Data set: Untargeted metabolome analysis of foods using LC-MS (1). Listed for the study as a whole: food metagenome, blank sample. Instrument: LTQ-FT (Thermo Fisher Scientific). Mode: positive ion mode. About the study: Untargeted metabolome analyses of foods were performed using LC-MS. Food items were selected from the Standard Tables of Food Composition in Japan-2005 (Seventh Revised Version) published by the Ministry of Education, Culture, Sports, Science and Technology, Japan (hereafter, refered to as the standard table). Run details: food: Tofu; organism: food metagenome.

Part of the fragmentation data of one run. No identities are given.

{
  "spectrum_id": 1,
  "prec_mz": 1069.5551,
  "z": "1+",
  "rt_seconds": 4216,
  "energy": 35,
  "mz_values": [339.9971, 875.8839, 898.1676, 916.5182, 997.8571],
  "intensity_values": [30, 53, 30, 100, 59]
}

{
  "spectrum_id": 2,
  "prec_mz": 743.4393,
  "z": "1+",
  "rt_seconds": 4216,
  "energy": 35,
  "mz_values": [240.9534, 389.1274, 405.3657, 423.2173, 429.2213, 549.0552, 581.1175, 599.3105],
  "intensity_values": [5, 5, 5, 22, 7, 6, 8, 100]
}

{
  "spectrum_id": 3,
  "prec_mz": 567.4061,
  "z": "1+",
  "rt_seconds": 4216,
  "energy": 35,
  "mz_values": [275.3696, 423.1922, 495.0313, 519.5430],
  "intensity_values": [38, 16, 43, 100]
}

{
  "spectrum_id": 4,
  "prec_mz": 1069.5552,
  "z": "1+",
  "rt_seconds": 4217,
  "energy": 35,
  "mz_values": [288.3143, 593.2662, 623.5902, 649.6734],
  "intensity_values": [58, 16, 8, 100]
}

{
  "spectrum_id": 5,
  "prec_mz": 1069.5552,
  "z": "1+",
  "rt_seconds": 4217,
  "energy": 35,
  "mz_values": [859.9592, 875.8684, 887.1906, 937.4628, 949.3557, 1042.8613, 1051.8737],
  "intensity_values": [21, 27, 100, 25, 26, 13, 24]
}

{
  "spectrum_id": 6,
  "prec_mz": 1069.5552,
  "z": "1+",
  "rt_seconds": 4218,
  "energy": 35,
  "mz_values": [479.2991, 864.5973],
  "intensity_values": [60, 100]
}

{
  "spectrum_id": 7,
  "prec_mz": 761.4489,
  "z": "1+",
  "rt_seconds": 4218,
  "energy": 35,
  "mz_values": [599.3755, 724.4427],
  "intensity_values": [100, 30]
}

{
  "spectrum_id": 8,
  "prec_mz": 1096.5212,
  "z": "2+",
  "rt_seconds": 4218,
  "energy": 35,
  "mz_values": [870.0544, 979.0780, 1701.4426, 1842.0487, 1867.8004, 1890.3395, 1901.3943, 1903.5927, 1924.0609, 1935.9696, 1954.6019, 1956.8684, 1965.0994, 1974.8649, 1980.4301, 1984.4948, 1987.2986, 1988.7499, 1990.1487, 1992.5773, 1993.8815, 1998.6858],
  "intensity_values": [8, 7, 11, 10, 46, 6, 7, 10, 11, 10, 21, 32, 12, 13, 13, 17, 12, 100, 21, 70, 8, 16]
}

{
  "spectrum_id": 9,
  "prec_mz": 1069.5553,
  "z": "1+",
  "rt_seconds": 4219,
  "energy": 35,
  "mz_values": [298.6957, 395.8834, 798.7043, 1060.4879],
  "intensity_values": [78, 26, 100, 61]
}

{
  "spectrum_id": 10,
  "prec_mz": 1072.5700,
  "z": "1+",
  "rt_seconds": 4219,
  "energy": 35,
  "mz_values": [563.1487],
  "intensity_values": [100]
}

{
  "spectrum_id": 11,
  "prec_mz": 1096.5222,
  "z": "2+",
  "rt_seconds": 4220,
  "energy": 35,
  "mz_values": [979.4360, 1892.0443, 1968.0955, 1971.3997, 1989.3689, 1990.2606, 1997.5341],
  "intensity_values": [3, 4, 19, 4, 6, 5, 100]
}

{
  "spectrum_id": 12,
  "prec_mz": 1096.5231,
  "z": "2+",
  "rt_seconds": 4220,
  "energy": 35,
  "mz_values": [870.7241, 923.1675, 979.3855, 1740.6903, 1806.3743, 1867.3964, 1876.5709, 1902.7297, 1915.6887, 1946.5690, 1947.6847, 1952.9255, 1955.0194, 1962.0096, 1965.7792, 1972.7855, 1975.6394, 1980.1595, 1985.9685, 1989.2142, 1993.5824, 1999.7001],
  "intensity_values": [3, 3, 7, 3, 5, 9, 3, 6, 6, 11, 24, 100, 2, 33, 3, 3, 59, 3, 17, 10, 21, 2]
}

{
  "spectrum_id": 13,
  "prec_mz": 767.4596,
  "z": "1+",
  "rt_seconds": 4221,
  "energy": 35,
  "mz_values": [414.6297, 593.3270],
  "intensity_values": [76, 100]
}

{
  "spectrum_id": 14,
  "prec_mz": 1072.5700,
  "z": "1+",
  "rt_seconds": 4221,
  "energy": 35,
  "mz_values": [639.4293],
  "intensity_values": [100]
}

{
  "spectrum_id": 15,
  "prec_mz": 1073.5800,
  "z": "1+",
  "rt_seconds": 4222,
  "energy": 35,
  "mz_values": [844.0610],
  "intensity_values": [100]
}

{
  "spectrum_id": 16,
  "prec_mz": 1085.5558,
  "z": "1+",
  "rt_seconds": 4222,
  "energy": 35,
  "mz_values": [484.8658, 679.7787],
  "intensity_values": [100, 58]
}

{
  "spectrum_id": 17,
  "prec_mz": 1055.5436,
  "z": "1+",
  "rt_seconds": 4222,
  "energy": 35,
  "mz_values": [753.3529],
  "intensity_values": [100]
}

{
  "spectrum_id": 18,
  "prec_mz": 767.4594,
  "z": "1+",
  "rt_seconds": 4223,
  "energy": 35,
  "mz_values": [695.4731, 751.0085],
  "intensity_values": [100, 75]
}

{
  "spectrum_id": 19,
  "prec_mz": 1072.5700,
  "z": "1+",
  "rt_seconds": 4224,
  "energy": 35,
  "mz_values": [622.5804, 623.8541, 672.6157, 851.5446],
  "intensity_values": [100, 23, 55, 45]
}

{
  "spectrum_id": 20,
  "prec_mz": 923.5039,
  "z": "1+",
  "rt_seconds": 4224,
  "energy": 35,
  "mz_values": [365.3080, 405.3888, 423.3343, 441.2324, 549.1632, 566.4615, 567.0859, 581.4438, 584.9788, 599.2757, 679.1647, 725.2337, 743.1943],
  "intensity_values": [5, 17, 70, 5, 11, 4, 46, 70, 9, 18, 2, 100, 17]
}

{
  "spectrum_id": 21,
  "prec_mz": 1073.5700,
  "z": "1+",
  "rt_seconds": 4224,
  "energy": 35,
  "mz_values": [305.5283, 897.5391],
  "intensity_values": [41, 100]
}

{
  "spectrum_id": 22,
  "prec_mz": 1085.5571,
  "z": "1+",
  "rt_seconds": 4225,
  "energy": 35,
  "mz_values": [595.9447, 725.4161],
  "intensity_values": [100, 45]
}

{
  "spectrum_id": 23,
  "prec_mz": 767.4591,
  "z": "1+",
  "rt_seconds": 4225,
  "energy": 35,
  "mz_values": [353.0974, 441.4861, 571.5903, 597.6911, 617.3594, 743.6197, 749.1500],
  "intensity_values": [21, 100, 16, 86, 22, 83, 16]
}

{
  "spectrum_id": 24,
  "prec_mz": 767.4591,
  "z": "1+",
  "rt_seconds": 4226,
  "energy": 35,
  "mz_values": [405.1829, 437.1945, 442.3837, 544.5572, 592.1523, 661.1671],
  "intensity_values": [20, 49, 20, 22, 100, 33]
}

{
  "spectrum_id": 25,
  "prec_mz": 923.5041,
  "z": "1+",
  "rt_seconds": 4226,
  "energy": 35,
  "mz_values": [297.3526, 365.1650, 393.0904, 405.3556, 423.3831, 566.4062, 567.1750, 581.3534, 585.0854, 599.2468, 651.1864, 725.1389, 742.5710, 743.2544, 778.3104],
  "intensity_values": [2, 4, 3, 18, 100, 10, 50, 60, 8, 17, 2, 99, 5, 21, 2]
}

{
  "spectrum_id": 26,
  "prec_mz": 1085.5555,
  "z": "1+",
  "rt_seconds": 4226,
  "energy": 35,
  "mz_values": [617.1808, 724.9956, 799.8453, 1050.0170, 1063.6146],
  "intensity_values": [12, 12, 7, 100, 7]
}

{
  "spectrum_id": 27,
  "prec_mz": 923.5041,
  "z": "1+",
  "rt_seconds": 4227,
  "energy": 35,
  "mz_values": [280.8338, 405.3394, 406.4080, 423.2273, 424.3197, 441.3744, 538.3359, 550.0047, 564.4865, 567.2762, 568.1681, 581.4076, 582.4482, 599.0401, 600.3852, 678.0408, 725.1580, 726.1530, 743.9972, 761.3737, 762.1824, 888.3504],
  "intensity_values": [6, 22, 13, 43, 74, 9, 4, 14, 4, 26, 59, 53, 100, 6, 36, 5, 29, 96, 33, 6, 5, 4]
}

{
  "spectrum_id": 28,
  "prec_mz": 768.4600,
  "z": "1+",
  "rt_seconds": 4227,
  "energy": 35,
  "mz_values": [365.0006, 750.3856],
  "intensity_values": [50, 100]
}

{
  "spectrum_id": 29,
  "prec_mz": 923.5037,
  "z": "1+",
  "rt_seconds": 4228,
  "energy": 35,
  "mz_values": [285.2407, 391.3257, 405.2245, 422.8027, 423.4058, 440.6956, 441.5190, 449.2932, 548.9292, 563.4531, 567.1106, 581.3604, 585.4148, 599.3294, 602.7447, 661.6025, 724.5569, 725.2798, 743.0236, 760.6690, 891.9149, 905.1951],
  "intensity_values": [9, 4, 21, 22, 75, 2, 6, 2, 16, 7, 51, 97, 9, 39, 4, 2, 11, 100, 20, 6, 9, 5]
}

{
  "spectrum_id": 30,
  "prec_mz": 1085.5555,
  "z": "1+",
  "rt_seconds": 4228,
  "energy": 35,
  "mz_values": [346.9606, 955.1157, 965.1868],
  "intensity_values": [29, 33, 100]
}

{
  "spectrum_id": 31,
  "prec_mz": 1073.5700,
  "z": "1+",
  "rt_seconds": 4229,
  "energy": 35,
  "mz_values": [789.5633, 989.7205],
  "intensity_values": [100, 47]
}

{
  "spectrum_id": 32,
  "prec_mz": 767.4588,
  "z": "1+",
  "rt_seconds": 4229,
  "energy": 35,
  "mz_values": [529.8082, 599.1865, 646.0175, 679.9756, 759.8250],
  "intensity_values": [20, 26, 24, 100, 15]
}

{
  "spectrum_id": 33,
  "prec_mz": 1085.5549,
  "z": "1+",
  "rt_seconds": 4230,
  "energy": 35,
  "mz_values": [773.9995, 940.1864],
  "intensity_values": [100, 25]
}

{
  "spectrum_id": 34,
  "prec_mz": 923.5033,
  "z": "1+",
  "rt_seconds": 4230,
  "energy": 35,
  "mz_values": [442.3524, 751.1539, 870.6790, 880.0439],
  "intensity_values": [32, 100, 42, 56]
}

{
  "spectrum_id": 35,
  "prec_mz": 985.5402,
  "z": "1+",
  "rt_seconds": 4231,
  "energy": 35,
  "mz_values": [599.1937],
  "intensity_values": [100]
}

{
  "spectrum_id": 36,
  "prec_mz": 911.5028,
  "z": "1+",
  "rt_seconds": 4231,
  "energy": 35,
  "mz_values": [505.5169, 700.7237, 745.8021, 752.7114, 797.1254, 815.5444, 832.3928, 833.5684, 857.8688],
  "intensity_values": [37, 61, 17, 18, 100, 30, 40, 50, 65]
}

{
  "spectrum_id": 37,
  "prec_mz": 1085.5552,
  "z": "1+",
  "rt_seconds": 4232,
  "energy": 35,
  "mz_values": [481.7278, 939.8059, 1049.8871, 1067.6743],
  "intensity_values": [100, 34, 29, 99]
}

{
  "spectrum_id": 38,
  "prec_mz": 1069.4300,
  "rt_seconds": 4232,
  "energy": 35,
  "mz_values": [377.6926, 419.1454, 604.7346],
  "intensity_values": [100, 82, 31]
}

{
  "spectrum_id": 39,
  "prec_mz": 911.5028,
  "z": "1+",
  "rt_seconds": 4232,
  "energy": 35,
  "mz_values": [352.1471, 444.7658, 605.3561, 742.4812, 754.5585, 793.2908, 815.8674, 834.9439, 875.5707],
  "intensity_values": [28, 36, 39, 16, 52, 28, 15, 40, 100]
}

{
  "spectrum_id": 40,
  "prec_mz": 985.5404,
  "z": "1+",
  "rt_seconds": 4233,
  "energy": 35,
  "mz_values": [319.1132, 592.4816, 607.3820, 726.1654, 763.4211],
  "intensity_values": [30, 100, 37, 29, 17]
}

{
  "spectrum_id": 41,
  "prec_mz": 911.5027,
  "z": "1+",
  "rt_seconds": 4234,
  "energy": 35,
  "mz_values": [487.3809, 640.4476, 682.3946, 794.4664, 875.8925, 893.0192],
  "intensity_values": [36, 22, 47, 22, 75, 100]
}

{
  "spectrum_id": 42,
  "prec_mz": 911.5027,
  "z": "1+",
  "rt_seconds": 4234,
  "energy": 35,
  "mz_values": [656.6864, 776.3289, 793.5372, 794.6470, 796.5942, 871.9400],
  "intensity_values": [16, 54, 12, 9, 54, 100]
}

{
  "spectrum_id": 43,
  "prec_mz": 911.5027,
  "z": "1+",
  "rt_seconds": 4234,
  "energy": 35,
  "mz_values": [251.0966, 440.9509, 455.2623],
  "intensity_values": [26, 100, 46]
}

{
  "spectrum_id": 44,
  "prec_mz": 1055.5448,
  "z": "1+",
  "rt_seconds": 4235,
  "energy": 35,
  "mz_values": [344.8889, 725.0051],
  "intensity_values": [55, 100]
}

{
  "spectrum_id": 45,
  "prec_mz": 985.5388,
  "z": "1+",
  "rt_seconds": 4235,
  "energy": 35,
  "mz_values": [823.2194, 825.3425, 949.0214, 966.8047],
  "intensity_values": [47, 81, 100, 33]
}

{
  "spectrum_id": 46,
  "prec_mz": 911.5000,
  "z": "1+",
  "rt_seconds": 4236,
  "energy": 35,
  "mz_values": [418.9606, 624.5231, 667.8917, 753.6091, 815.9333, 867.8127, 874.6431, 893.8373],
  "intensity_values": [30, 54, 16, 68, 43, 67, 100, 46]
}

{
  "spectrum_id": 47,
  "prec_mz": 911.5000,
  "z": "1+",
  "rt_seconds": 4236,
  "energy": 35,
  "mz_values": [640.3255],
  "intensity_values": [100]
}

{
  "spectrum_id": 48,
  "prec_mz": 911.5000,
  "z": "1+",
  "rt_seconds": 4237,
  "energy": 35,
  "mz_values": [391.8820, 499.4730, 543.4542, 659.5169, 699.5857, 755.4756, 781.0062, 894.5542, 895.8038],
  "intensity_values": [71, 26, 54, 31, 100, 62, 80, 34, 62]
}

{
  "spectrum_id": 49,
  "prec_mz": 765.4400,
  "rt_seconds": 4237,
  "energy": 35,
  "mz_values": [278.1584, 374.7203, 443.3944, 462.9284, 615.2889, 716.9471, 728.5042, 743.0276],
  "intensity_values": [25, 11, 22, 16, 11, 34, 8, 100]
}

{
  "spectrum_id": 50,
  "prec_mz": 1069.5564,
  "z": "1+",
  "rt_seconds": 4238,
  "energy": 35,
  "mz_values": [458.2856, 819.3917, 950.8953],
  "intensity_values": [70, 100, 58]
}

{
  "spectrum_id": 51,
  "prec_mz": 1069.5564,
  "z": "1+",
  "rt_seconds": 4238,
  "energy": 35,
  "mz_values": [309.0305, 423.3447, 484.7767, 549.4042, 567.0137, 581.6672, 584.6388, 599.2905, 617.4679, 722.5637, 725.0851, 730.9388, 742.9442, 743.6288, 889.2091, 905.3541, 922.7468, 923.3662, 929.3723, 949.0811, 951.2566, 1050.8519],
  "intensity_values": [14, 43, 19, 11, 52, 17, 7, 10, 21, 13, 100, 27, 45, 14, 23, 15, 45, 84, 17, 13, 7, 12]
}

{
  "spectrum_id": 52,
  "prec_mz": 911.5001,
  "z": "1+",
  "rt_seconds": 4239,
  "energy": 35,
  "mz_values": [452.3887, 603.2289, 813.9928, 866.1318, 877.5999],
  "intensity_values": [57, 38, 15, 100, 23]
}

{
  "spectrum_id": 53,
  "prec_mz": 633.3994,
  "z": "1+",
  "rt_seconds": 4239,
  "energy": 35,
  "mz_values": [288.0646, 366.1697, 369.0339, 396.1323, 439.1991, 440.9083, 474.5311, 509.3743, 535.4661, 560.3172, 568.3821, 589.4659, 597.6243, 598.5812, 599.2668, 601.4813, 610.0315, 614.5524, 615.2291],
  "intensity_values": [12, 5, 20, 9, 23, 18, 35, 100, 6, 32, 27, 32, 22, 13, 40, 42, 9, 26, 72]
}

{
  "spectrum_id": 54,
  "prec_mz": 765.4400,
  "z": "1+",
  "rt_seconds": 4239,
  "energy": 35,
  "mz_values": [439.1833, 466.6910, 633.2585, 670.6489],
  "intensity_values": [100, 57, 52, 24]
}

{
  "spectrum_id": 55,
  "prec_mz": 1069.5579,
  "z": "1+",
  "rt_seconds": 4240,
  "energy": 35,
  "mz_values": [280.4374, 795.9833, 983.3896, 1052.5284],
  "intensity_values": [50, 13, 100, 56]
}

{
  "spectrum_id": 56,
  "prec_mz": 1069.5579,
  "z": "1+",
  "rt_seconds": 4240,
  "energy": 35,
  "mz_values": [441.2355, 509.2240, 567.1730, 569.1595, 581.5957, 725.1398, 726.1459, 731.4379, 742.9856, 890.2919, 904.2372, 907.2020, 922.9584, 923.7074, 950.8325, 1036.3784],
  "intensity_values": [11, 13, 100, 25, 46, 8, 12, 12, 60, 19, 15, 7, 85, 42, 21, 55]
}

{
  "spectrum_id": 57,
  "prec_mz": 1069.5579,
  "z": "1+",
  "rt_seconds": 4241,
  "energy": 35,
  "mz_values": [817.2874, 1016.8051, 1053.2073, 1066.6937],
  "intensity_values": [46, 73, 100, 12]
}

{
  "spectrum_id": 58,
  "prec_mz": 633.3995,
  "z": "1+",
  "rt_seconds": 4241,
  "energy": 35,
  "mz_values": [285.1928, 389.3943, 453.2120, 480.3650, 490.3561, 515.2417, 535.2422, 541.1295, 554.9996, 573.0268, 597.1043, 597.8490, 598.8908, 601.3908, 615.3010],
  "intensity_values": [4, 7, 5, 14, 20, 17, 9, 9, 11, 22, 24, 8, 7, 14, 100]
}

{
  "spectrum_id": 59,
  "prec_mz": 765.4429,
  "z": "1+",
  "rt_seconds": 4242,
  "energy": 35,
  "mz_values": [338.3563, 486.2708, 544.7477, 697.2607],
  "intensity_values": [75, 82, 100, 47]
}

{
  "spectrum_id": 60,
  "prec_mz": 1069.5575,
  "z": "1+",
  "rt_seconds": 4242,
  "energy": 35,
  "mz_values": [579.3237, 842.0941, 873.3926, 997.8177],
  "intensity_values": [100, 64, 54, 74]
}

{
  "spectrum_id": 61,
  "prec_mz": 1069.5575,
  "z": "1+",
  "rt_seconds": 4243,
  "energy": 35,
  "mz_values": [365.1845, 405.0901, 423.1825, 424.4016, 532.9988, 566.7729, 581.1288, 584.8292, 599.7367, 725.2621, 760.3785, 853.0538, 894.5087, 923.2942],
  "intensity_values": [5, 10, 46, 12, 36, 100, 8, 18, 18, 29, 28, 6, 13, 13]
}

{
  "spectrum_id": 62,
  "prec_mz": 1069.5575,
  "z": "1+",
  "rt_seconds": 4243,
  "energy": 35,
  "mz_values": [381.9091, 392.8321, 619.0154, 641.6370, 669.4091, 735.4464, 756.4695, 974.5814, 990.3816, 1053.0559],
  "intensity_values": [21, 43, 46, 23, 12, 55, 100, 13, 9, 50]
}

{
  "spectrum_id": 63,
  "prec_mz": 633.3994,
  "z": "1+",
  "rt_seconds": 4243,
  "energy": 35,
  "mz_values": [475.5075, 504.7960, 510.4730, 516.1209, 541.3736, 601.1896, 615.3818, 616.3909],
  "intensity_values": [54, 21, 21, 26, 40, 40, 100, 14]
}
